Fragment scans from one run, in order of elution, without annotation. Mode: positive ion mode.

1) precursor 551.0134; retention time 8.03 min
m/e, Abundance
115.9640, 23
208.0040, 17
319.0905, 14
341.3044, 39
461.2724, 59
462.2699, 22
468.1299, 13
511.5425, 14
526.9867, 17
527.0078, 16
527.4318, 14
548.3040, 100
549.2463, 15
549.3077, 24

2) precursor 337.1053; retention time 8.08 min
m/e, Abundance
80.9478, 9
123.0275, 10
131.0131, 14
143.0022, 10
215.0320, 16
222.9938, 11
223.9975, 14
241.1943, 14
272.9307, 11
294.9701, 10
301.9612, 11
316.1076, 19
318.1528, 10
337.1079, 100

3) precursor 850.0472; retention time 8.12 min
m/e, Abundance
222.0486, 8
245.9388, 13
247.9326, 10
378.8904, 9
534.1951, 9
649.1915, 9
675.9824, 23
684.5784, 10
699.3596, 8
717.4044, 9
807.9453, 12
807.9984, 100
809.0024, 15
850.0508, 31

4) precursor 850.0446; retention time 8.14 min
m/e, Abundance
184.0764, 9
195.0093, 6
230.9177, 7
252.0518, 8
278.9325, 6
341.8845, 8
451.9609, 6
559.8508, 6
616.8046, 7
770.4548, 6
776.2391, 8
807.9999, 100
809.0099, 13
850.0422, 17

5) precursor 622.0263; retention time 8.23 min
m/e, Abundance
185.9467, 3
243.9397, 4
311.9480, 4
373.9636, 6
393.9716, 6
455.9760, 4
475.9942, 4
495.8137, 3
540.0092, 10
558.0170, 7
593.0532, 3
599.2519, 3
619.3757, 6
622.0291, 100

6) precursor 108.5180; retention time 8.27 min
m/e, Abundance
87.0038, 95
89.0062, 11
90.0114, 10
93.9191, 7
96.0097, 54
96.0271, 10
97.0103, 31
98.0138, 100
99.0349, 20
100.0140, 22
100.0723, 9
105.0176, 21
106.0224, 14

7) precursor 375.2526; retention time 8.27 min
m/e, Abundance
107.0868, 12
192.9248, 12
233.1056, 12
285.1299, 10
310.8779, 16
313.2089, 11
318.0956, 19
326.8494, 16
332.4026, 17
340.9112, 15
345.2258, 11
347.9098, 16
371.8582, 12
375.2549, 100

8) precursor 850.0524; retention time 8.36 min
m/e, Abundance
128.9854, 13
142.9581, 16
201.1814, 16
320.9114, 14
356.9069, 14
537.5558, 14
563.9681, 14
613.0580, 15
676.0060, 15
723.9651, 19
755.0184, 13
808.0006, 100
808.9940, 21
850.0554, 42

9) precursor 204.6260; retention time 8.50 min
m/e, Abundance
105.0728, 7
112.9938, 9
131.0037, 12
137.1070, 10
148.9873, 10
149.0108, 34
152.0244, 9
152.9847, 11
167.0268, 15
181.0385, 8
185.0326, 7
193.1180, 100
194.1284, 10
202.1327, 15

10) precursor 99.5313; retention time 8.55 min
m/e, Abundance
78.9996, 45
87.0055, 51
87.1123, 45
88.0260, 42
90.9457, 25
96.0089, 55
97.0117, 100
97.0303, 35
98.0091, 50

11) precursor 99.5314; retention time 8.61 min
m/e, Abundance
79.0817, 19
83.9963, 43
88.0060, 100
92.9525, 51
95.9984, 37
97.0142, 41
98.0080, 73

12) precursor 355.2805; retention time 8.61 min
m/e, Abundance
111.1135, 62
204.9318, 67
216.7943, 60
228.9503, 86
253.2832, 67
269.9663, 64
275.9736, 62
281.9170, 76
317.0251, 76
331.2951, 100
338.3700, 95
339.3706, 62
348.9184, 88
349.3091, 81

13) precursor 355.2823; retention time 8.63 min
m/e, Abundance
135.0054, 8
222.9561, 8
254.0815, 11
260.9391, 8
263.2411, 9
288.9163, 10
298.2198, 8
301.9672, 8
307.1442, 9
315.2980, 10
318.9844, 10
328.9370, 8
331.3054, 9
355.2817, 100

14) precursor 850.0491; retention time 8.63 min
m/e, Abundance
82.9460, 11
184.0720, 20
185.0718, 23
399.3896, 15
675.9761, 16
695.9733, 13
714.4029, 13
738.8368, 13
738.9780, 13
788.0215, 13
808.0000, 100
808.9891, 27
833.5117, 13
850.0402, 56

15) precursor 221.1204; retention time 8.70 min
m/e, Abundance
81.0686, 11
91.0422, 11
95.0843, 12
116.9689, 12
129.0709, 19
131.0001, 13
137.0087, 12
155.0583, 11
167.0175, 10
168.0178, 9
173.0327, 9
178.9503, 7
212.1180, 18
221.1221, 100

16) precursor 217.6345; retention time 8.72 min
m/e, Abundance
95.0854, 29
98.9750, 15
109.1002, 9
123.1156, 10
131.0017, 22
135.9286, 15
148.1174, 10
149.0124, 28
153.9386, 16
167.0225, 42
177.0092, 12
190.0472, 12
197.1227, 25
206.1256, 100

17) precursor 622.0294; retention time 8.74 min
m/e, Abundance
247.9387, 4
292.9238, 3
337.2095, 3
395.8870, 3
398.2610, 3
455.9815, 3
484.4687, 3
494.0023, 6
619.3157, 5
619.3635, 8
619.4405, 90
620.3475, 5
620.4474, 46
622.0296, 100

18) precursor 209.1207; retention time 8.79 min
m/e, Abundance
95.0879, 9
125.9834, 24
131.0029, 9
133.1008, 11
138.9542, 9
143.9985, 9
149.0142, 24
163.1479, 11
167.0177, 29
172.0995, 13
181.1156, 15
200.1186, 11
204.9949, 10
209.1193, 100

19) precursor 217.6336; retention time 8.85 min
m/e, Abundance
95.0870, 10
109.1005, 3
119.0040, 8
119.0856, 4
123.1178, 4
131.0015, 37
149.0134, 38
161.1350, 4
167.0226, 29
190.0326, 7
197.1203, 72
206.1266, 100
207.1260, 3
215.1310, 15

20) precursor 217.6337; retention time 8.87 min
m/e, Abundance
107.0845, 7
123.1136, 9
131.0004, 21
133.0995, 9
133.9312, 7
135.1174, 8
137.1303, 19
149.0125, 64
167.0268, 51
176.9525, 8
196.0433, 7
197.1205, 88
206.1262, 100
215.1337, 16

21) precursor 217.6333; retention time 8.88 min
m/e, Abundance
84.0549, 8
96.0925, 7
109.0986, 7
123.1235, 6
131.0040, 12
149.0139, 21
167.0228, 23
171.9338, 5
176.9529, 6
197.0903, 5
197.1189, 63
197.2200, 6
198.1214, 7
206.1275, 100

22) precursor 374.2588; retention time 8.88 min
m/e, Abundance
135.1154, 8
138.1311, 8
145.1018, 8
197.1209, 8
206.1275, 15
224.9410, 7
294.0268, 8
301.0452, 8
319.2018, 13
322.9178, 11
337.2039, 30
337.2703, 15
340.0466, 9
374.2612, 100

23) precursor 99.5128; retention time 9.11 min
m/e, Abundance
77.9955, 34
89.9488, 14
96.0083, 90
97.0093, 100

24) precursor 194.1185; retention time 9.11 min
m/e, Abundance
118.0010, 9
130.9996, 10
135.0438, 32
152.9355, 10
154.9673, 8
166.1384, 8
170.9279, 6
174.9072, 8
194.1160, 100

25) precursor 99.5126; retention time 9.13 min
m/e, Abundance
78.0005, 61
87.0054, 100
88.0038, 96
88.0250, 37
96.0085, 25
97.0095, 45
97.0233, 38

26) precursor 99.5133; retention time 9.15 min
m/e, Abundance
87.0042, 62
88.0032, 69
88.0237, 44
95.9333, 30
96.0108, 100
96.0947, 28
97.0107, 85
98.0062, 73

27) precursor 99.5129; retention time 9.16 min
m/e, Abundance
79.0000, 36
87.0073, 93
88.0235, 38
92.9489, 38
96.0102, 100
97.0233, 89

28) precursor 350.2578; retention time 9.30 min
m/e, Abundance
81.0718, 11
147.1172, 12
171.0686, 13
197.0889, 14
223.0476, 14
241.0731, 13
295.1834, 15
313.2194, 20
313.2762, 29
331.2250, 26
333.2151, 15
336.7603, 12
343.2952, 17
350.2600, 100

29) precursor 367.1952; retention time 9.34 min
m/e, Abundance
123.1174, 9
133.0316, 10
149.1354, 11
153.0279, 11
186.9853, 9
189.0304, 12
192.0387, 8
227.0745, 10
231.0778, 11
237.0793, 9
252.9820, 8
264.2715, 9
365.1346, 34
367.1962, 100

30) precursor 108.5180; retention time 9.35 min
m/e, Abundance
87.0043, 100
96.0074, 36
97.0124, 62
100.0119, 38
104.0401, 38
107.0068, 38

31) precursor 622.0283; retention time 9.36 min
m/e, Abundance
241.1112, 3
287.9532, 5
289.9441, 7
307.9650, 4
329.9658, 4
349.9792, 3
413.9690, 3
458.0042, 4
477.9690, 3
540.0061, 10
545.0001, 4
558.0139, 5
619.3741, 7
622.0318, 100

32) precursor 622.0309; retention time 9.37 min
m/e, Abundance
89.0541, 4
245.9188, 7
287.9551, 6
298.0878, 5
332.9265, 5
393.9710, 9
395.9667, 6
414.9588, 6
421.7809, 5
455.9884, 6
540.0084, 9
601.0867, 5
619.3651, 7
622.0291, 100

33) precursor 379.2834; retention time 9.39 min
m/e, Abundance
112.0249, 10
121.0353, 9
152.0604, 8
249.1654, 9
322.2121, 10
331.7511, 11
340.1214, 10
355.7462, 8
358.1890, 8
361.2110, 28
376.7819, 8
377.2769, 15
377.7576, 8
379.2870, 100

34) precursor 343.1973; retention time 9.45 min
m/e, Abundance
105.0360, 7
107.0852, 8
129.0880, 7
171.0288, 6
181.0541, 9
181.1280, 8
233.2279, 7
259.0865, 6
305.1530, 8
305.2532, 11
336.8998, 6
341.0612, 7
341.2437, 9
343.1987, 100

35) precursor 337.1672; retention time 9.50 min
m/e, Abundance
140.9865, 9
164.9980, 10
170.9948, 10
174.9899, 18
176.9859, 9
189.0061, 14
191.0000, 13
192.0021, 11
199.0292, 13
201.0038, 15
203.0156, 16
217.0340, 10
239.0559, 13
337.1693, 100

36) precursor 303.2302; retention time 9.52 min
m/e, Abundance
163.1443, 5
175.0483, 6
194.1657, 5
221.9130, 5
259.2119, 5
269.2337, 7
273.9166, 8
301.0807, 5
303.2332, 100

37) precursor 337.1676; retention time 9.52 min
m/e, Abundance
83.0855, 16
97.1006, 8
131.0060, 11
153.0230, 8
155.0003, 8
174.9886, 12
183.0310, 8
189.0065, 17
207.1365, 17
225.0429, 9
239.0578, 11
255.0938, 8
335.1617, 9
337.1703, 100

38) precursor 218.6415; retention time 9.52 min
m/e, Abundance
83.0882, 6
112.9887, 13
121.0969, 6
131.0009, 17
133.0171, 6
133.1047, 7
135.0034, 7
149.0105, 22
149.1285, 8
167.0211, 24
194.9637, 6
198.1342, 9
207.1324, 100
217.1059, 9

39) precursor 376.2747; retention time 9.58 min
m/e, Abundance
129.0561, 7
135.1200, 9
207.1395, 10
236.9454, 8
283.2633, 11
321.1999, 10
334.0573, 8
334.1524, 8
335.1616, 8
337.1636, 14
339.2217, 36
355.2113, 9
357.2390, 12
376.2744, 100

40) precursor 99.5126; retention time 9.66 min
m/e, Abundance
78.0000, 22
86.9956, 26
88.0025, 44
88.0229, 18
89.0287, 12
92.9453, 16
96.0073, 35
97.0108, 100
97.0289, 71

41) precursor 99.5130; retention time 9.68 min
m/e, Abundance
87.0037, 30
88.0045, 19
88.0223, 22
88.9818, 28
90.9519, 15
92.9357, 20
97.0092, 100
97.0282, 48

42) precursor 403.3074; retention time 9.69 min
m/e, Abundance
171.1410, 100
172.1336, 12
184.0706, 33
191.0049, 11
243.9770, 12
313.0786, 14
337.2071, 25
338.2103, 12
353.1592, 11
358.0143, 12
366.1915, 14
382.9342, 13
386.9909, 12
387.0195, 14

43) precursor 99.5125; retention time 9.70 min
m/e, Abundance
79.0203, 11
87.0054, 50
88.0094, 21
92.9468, 5
96.0060, 16
97.0096, 100
97.0296, 43
98.0064, 14

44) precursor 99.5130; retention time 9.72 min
m/e, Abundance
87.0040, 15
87.0945, 15
89.9501, 17
92.9481, 16
96.0079, 19
97.0123, 100
97.9965, 15

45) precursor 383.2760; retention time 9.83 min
m/e, Abundance
86.0970, 9
95.0866, 9
257.8171, 7
279.1396, 8
288.9219, 10
291.1579, 7
318.8174, 7
320.8817, 9
321.2764, 8
335.1507, 7
359.1564, 8
366.3117, 10
369.2914, 7
383.2777, 100

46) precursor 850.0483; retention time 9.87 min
m/e, Abundance
149.0178, 11
184.0841, 22
386.9666, 12
410.8906, 11
602.4268, 12
655.9676, 11
675.9805, 27
713.9666, 12
780.4998, 11
807.9967, 100
809.0142, 23
814.8000, 11
846.6392, 12
850.0506, 53

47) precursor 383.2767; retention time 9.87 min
m/e, Abundance
99.9904, 100
132.9909, 64
147.9247, 64
215.1766, 91
273.2609, 58
318.0580, 73
326.7934, 58
329.9666, 58
331.2200, 61
336.8215, 64
342.1227, 61
349.9274, 97
363.3031, 97
379.6964, 58

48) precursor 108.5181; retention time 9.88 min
m/e, Abundance
86.8731, 39
87.0120, 53
96.0127, 61
97.0166, 65
98.0143, 55
98.9507, 100
100.0158, 86
106.0139, 47
107.0132, 92

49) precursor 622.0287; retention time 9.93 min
m/e, Abundance
232.9192, 5
266.9361, 5
289.9474, 13
332.9421, 5
356.0448, 6
393.9679, 4
439.1128, 4
474.9097, 4
477.9991, 5
540.0333, 7
555.8469, 3
562.7456, 4
619.3600, 6
622.0287, 100

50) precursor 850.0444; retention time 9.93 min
m/e, Abundance
184.0725, 6
202.0116, 7
229.9021, 6
256.9644, 7
418.0667, 11
543.9659, 9
573.9631, 8
577.5299, 8
635.9105, 7
641.8538, 7
661.6200, 7
808.0041, 100
809.0020, 40
810.0323, 7

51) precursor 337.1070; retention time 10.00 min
m/e, Abundance
145.0309, 10
239.2339, 9
241.0479, 12
250.1051, 9
253.8967, 10
285.7314, 12
301.2555, 13
303.2488, 15
312.2362, 10
313.2055, 24
331.2171, 100
332.2130, 10
332.9910, 12
337.1045, 49

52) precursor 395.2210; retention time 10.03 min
m/e, Abundance
173.0132, 21
174.9918, 28
189.0102, 34
191.0029, 22
199.0028, 22
331.1802, 26
334.1737, 18
349.1946, 59
351.1810, 25
367.2002, 67
369.2022, 27
372.2047, 100
373.2038, 24
393.3018, 28

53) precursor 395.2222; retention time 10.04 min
m/e, Abundance
177.0046, 17
189.0058, 16
331.1787, 30
349.1886, 59
351.1866, 27
354.1868, 16
367.2026, 100
368.2090, 22
369.1954, 41
372.2070, 68
373.2131, 15
374.2009, 20
390.2193, 18
393.2993, 18

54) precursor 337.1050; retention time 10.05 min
m/e, Abundance
109.0991, 11
176.1261, 11
285.2311, 9
290.8575, 9
294.2346, 10
298.2614, 10
313.2012, 14
314.2043, 27
331.1075, 15
331.2177, 70
333.8573, 11
334.2050, 10
335.2262, 19
337.1089, 100

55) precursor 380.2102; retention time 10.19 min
m/e, Abundance
111.1183, 17
167.0325, 12
174.9836, 12
181.0006, 9
185.0113, 16
189.0095, 12
203.0224, 24
213.0463, 13
241.0790, 17
339.1802, 47
341.1800, 21
357.1934, 100
358.1949, 18
359.1898, 35

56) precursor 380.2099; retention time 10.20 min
m/e, Abundance
130.9985, 28
140.9834, 33
167.0389, 25
169.0175, 22
174.9866, 31
176.9839, 25
189.0089, 53
223.0254, 25
256.0920, 24
339.1878, 93
341.1833, 23
357.1942, 100
358.1990, 52
359.1815, 25

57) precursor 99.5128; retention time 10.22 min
m/e, Abundance
88.0048, 84
88.5075, 39
97.0108, 100
99.5126, 65

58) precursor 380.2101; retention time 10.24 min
m/e, Abundance
143.0015, 14
155.0112, 13
174.9828, 15
174.9995, 17
181.0553, 18
185.0156, 27
191.0043, 29
195.0578, 15
203.0246, 16
213.0158, 16
339.1859, 59
340.1859, 16
357.1905, 100
359.1896, 30

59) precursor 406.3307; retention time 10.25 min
m/e, Abundance
128.9644, 6
178.0211, 6
184.0771, 11
244.0335, 5
339.2231, 27
340.1853, 7
340.2254, 10
341.9359, 7
357.2411, 13
358.2433, 7
360.3188, 24
361.3211, 9
382.2852, 8
406.3325, 100

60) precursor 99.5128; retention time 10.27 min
m/e, Abundance
79.0000, 44
79.0172, 11
87.0005, 13
88.0057, 15
97.0101, 100
98.0011, 11

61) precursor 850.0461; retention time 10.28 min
m/e, Abundance
160.9747, 10
184.0721, 19
339.2178, 10
389.8730, 13
451.3533, 10
452.7354, 9
458.7711, 9
662.6172, 11
675.9877, 14
786.3798, 9
791.6234, 10
807.9999, 100
809.0057, 22
850.0394, 21

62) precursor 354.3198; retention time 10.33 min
m/e, Abundance
90.9775, 6
93.0375, 14
95.0136, 8
139.0681, 6
143.0894, 7
147.0643, 6
147.0864, 7
176.9861, 6
307.8070, 7
331.3028, 75
332.3031, 18
332.9528, 11
333.8191, 7
354.3210, 100

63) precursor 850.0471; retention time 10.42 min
m/e, Abundance
115.9622, 11
184.0739, 48
299.9305, 11
474.3365, 13
478.3175, 12
563.9395, 16
593.0502, 11
621.6100, 13
760.3534, 11
807.1553, 20
808.0093, 100
808.9933, 35
847.6194, 13
850.0451, 30

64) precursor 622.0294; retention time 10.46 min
m/e, Abundance
101.0774, 4
187.9691, 4
206.9718, 4
250.9351, 4
274.1004, 5
289.9469, 4
320.1155, 4
329.9512, 6
540.0058, 16
574.0170, 4
578.9241, 4
619.3683, 5
620.3774, 4
622.0331, 100

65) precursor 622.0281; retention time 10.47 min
m/e, Abundance
186.9601, 3
204.1618, 3
243.9423, 3
245.9416, 4
267.9462, 3
316.9459, 3
332.9372, 3
413.9664, 4
415.9702, 3
535.6682, 3
553.2209, 3
558.0198, 5
619.3694, 11
622.0309, 100

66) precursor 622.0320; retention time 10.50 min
m/e, Abundance
223.1224, 4
226.9821, 3
274.9303, 5
285.8124, 2
290.1513, 2
393.9774, 2
477.9220, 2
479.9710, 3
540.0019, 5
558.0159, 3
559.0188, 3
613.3966, 3
619.3696, 11
622.0268, 100

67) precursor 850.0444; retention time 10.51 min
m/e, Abundance
184.0737, 24
329.9779, 8
352.2846, 10
431.2508, 8
432.7580, 8
552.5163, 7
604.9573, 8
675.9717, 9
712.4733, 8
800.6046, 7
806.3137, 8
808.0044, 100
809.0260, 9
850.0482, 31

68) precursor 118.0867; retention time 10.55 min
m/e, Abundance
76.9328, 4
118.0866, 100

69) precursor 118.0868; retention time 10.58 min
m/e, Abundance
76.9319, 3
118.0861, 100

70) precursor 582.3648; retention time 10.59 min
m/e, Abundance
87.0414, 4
179.0803, 3
184.8869, 5
200.1241, 4
229.1310, 5
314.8300, 3
316.1883, 4
422.7820, 3
444.2843, 5
553.8544, 4
559.3231, 3
579.8969, 11
580.3564, 4
582.3680, 100

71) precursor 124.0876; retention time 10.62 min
m/e, Abundance
115.9625, 14
124.0862, 100

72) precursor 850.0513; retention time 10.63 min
m/e, Abundance
148.0523, 9
184.0702, 16
195.1616, 19
282.8178, 10
543.9673, 10
563.9611, 12
661.6140, 10
671.6519, 13
683.0559, 10
718.7394, 12
808.0040, 100
808.6489, 22
809.0103, 12
846.5828, 15

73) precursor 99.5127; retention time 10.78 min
m/e, Abundance
88.0018, 90
89.9524, 29
92.9472, 18
97.0124, 100

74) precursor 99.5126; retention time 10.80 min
m/e, Abundance
89.0028, 14
97.0096, 100

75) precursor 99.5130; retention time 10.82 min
m/e, Abundance
88.0043, 35
88.0218, 18
97.0096, 100
98.0098, 19

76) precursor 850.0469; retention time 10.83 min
m/e, Abundance
139.0283, 9
184.0793, 19
248.9260, 8
278.2131, 9
283.9988, 8
319.9325, 16
543.9631, 10
675.9996, 13
687.1441, 9
808.0019, 100
808.9998, 31
846.6481, 9
847.4359, 8
850.0482, 19

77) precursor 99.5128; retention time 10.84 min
m/e, Abundance
87.0047, 18
88.0063, 15
92.9501, 11
97.0102, 100
98.0117, 15

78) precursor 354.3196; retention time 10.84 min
m/e, Abundance
77.0039, 22
119.9829, 10
147.0838, 11
149.0144, 15
189.9174, 12
233.2022, 10
313.2937, 33
325.8457, 11
331.3012, 53
332.3083, 20
349.3155, 39
349.4269, 11
352.3565, 20
354.3233, 100

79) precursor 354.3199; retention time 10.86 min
m/e, Abundance
95.0169, 13
99.0621, 9
107.0522, 9
117.0728, 10
133.9716, 12
135.0826, 11
162.9072, 12
187.0218, 11
216.9182, 10
313.2472, 9
331.3036, 100
332.3109, 29
344.2808, 13
354.3217, 79

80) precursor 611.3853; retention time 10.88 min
m/e, Abundance
87.0431, 14
145.0856, 4
212.2035, 3
267.1741, 4
309.2020, 3
316.1987, 3
477.7132, 3
483.0494, 3
506.3618, 4
524.8130, 4
588.8783, 5
608.9048, 11
609.4192, 13
611.3865, 100

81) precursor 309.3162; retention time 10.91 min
m/e, Abundance
85.1014, 12
114.9613, 9
137.1315, 8
164.9054, 7
185.8886, 11
194.8643, 13
197.8568, 9
212.9367, 8
243.9251, 7
270.2811, 81
286.8775, 10
290.8734, 8
291.1939, 9
309.3145, 100

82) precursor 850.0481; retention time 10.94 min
m/e, Abundance
184.0758, 42
185.0778, 7
212.9145, 7
228.9103, 7
261.1307, 7
338.7957, 6
498.3426, 8
500.9816, 6
675.9781, 11
807.9280, 12
808.0104, 100
809.0051, 29
809.9929, 7
850.0435, 31

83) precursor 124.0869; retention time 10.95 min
m/e, Abundance
116.9713, 14
124.0871, 100

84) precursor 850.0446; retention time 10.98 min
m/e, Abundance
138.0535, 6
171.1214, 6
184.0798, 28
247.9297, 6
361.2157, 6
563.9620, 8
583.9675, 9
661.6209, 12
675.9785, 7
807.9236, 13
808.0029, 100
808.9946, 15
810.0062, 8
850.0449, 46

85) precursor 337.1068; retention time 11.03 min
m/e, Abundance
102.9502, 5
103.0681, 6
184.8895, 5
189.0310, 5
244.9935, 5
249.1992, 7
298.2143, 7
298.2548, 8
298.3130, 100
299.2795, 10
309.8592, 5
322.3074, 5
335.2469, 5
337.1047, 56

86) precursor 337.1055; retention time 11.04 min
m/e, Abundance
134.9932, 4
175.0320, 4
205.1923, 4
210.9994, 4
253.0209, 4
278.9658, 4
295.0750, 3
297.3037, 4
298.3114, 100
299.3230, 15
301.8333, 3
319.2185, 4
332.8907, 3
337.1052, 33

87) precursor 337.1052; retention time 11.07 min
m/e, Abundance
116.1051, 6
160.9131, 5
218.8707, 4
269.8609, 5
293.3638, 7
296.9196, 4
298.2164, 4
298.2497, 8
298.3093, 100
298.8755, 4
299.3115, 24
310.8542, 4
335.2197, 12
337.1063, 50

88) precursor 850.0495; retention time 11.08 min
m/e, Abundance
184.0708, 28
307.9797, 9
318.9950, 9
319.9409, 12
451.9620, 11
561.1056, 9
585.0131, 10
693.9847, 11
694.9905, 10
808.0063, 100
808.9889, 19
810.0054, 11
847.6396, 10
850.0541, 56

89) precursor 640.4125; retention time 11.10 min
m/e, Abundance
87.0440, 13
117.0942, 3
203.1276, 6
229.1485, 3
241.0031, 4
261.1704, 6
301.1709, 5
316.7204, 4
345.2302, 3
502.7101, 3
628.0047, 3
637.9391, 21
638.4323, 16
640.4074, 100

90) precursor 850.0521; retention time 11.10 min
m/e, Abundance
136.1133, 12
184.0751, 27
222.0230, 10
360.9565, 10
463.0780, 11
491.3384, 11
521.2665, 11
563.9694, 13
675.9769, 20
795.1234, 11
807.8865, 15
807.9985, 100
809.0306, 23
850.0437, 44

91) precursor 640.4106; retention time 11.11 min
m/e, Abundance
87.0437, 9
203.1304, 3
208.9070, 3
229.1402, 4
258.1636, 3
287.1837, 5
296.9872, 2
559.3646, 4
617.3995, 3
617.9158, 6
629.0100, 3
637.9372, 12
638.4316, 13
640.4121, 100

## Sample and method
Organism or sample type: Mus musculus
Acquired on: maXis
Material: small intestine
Study: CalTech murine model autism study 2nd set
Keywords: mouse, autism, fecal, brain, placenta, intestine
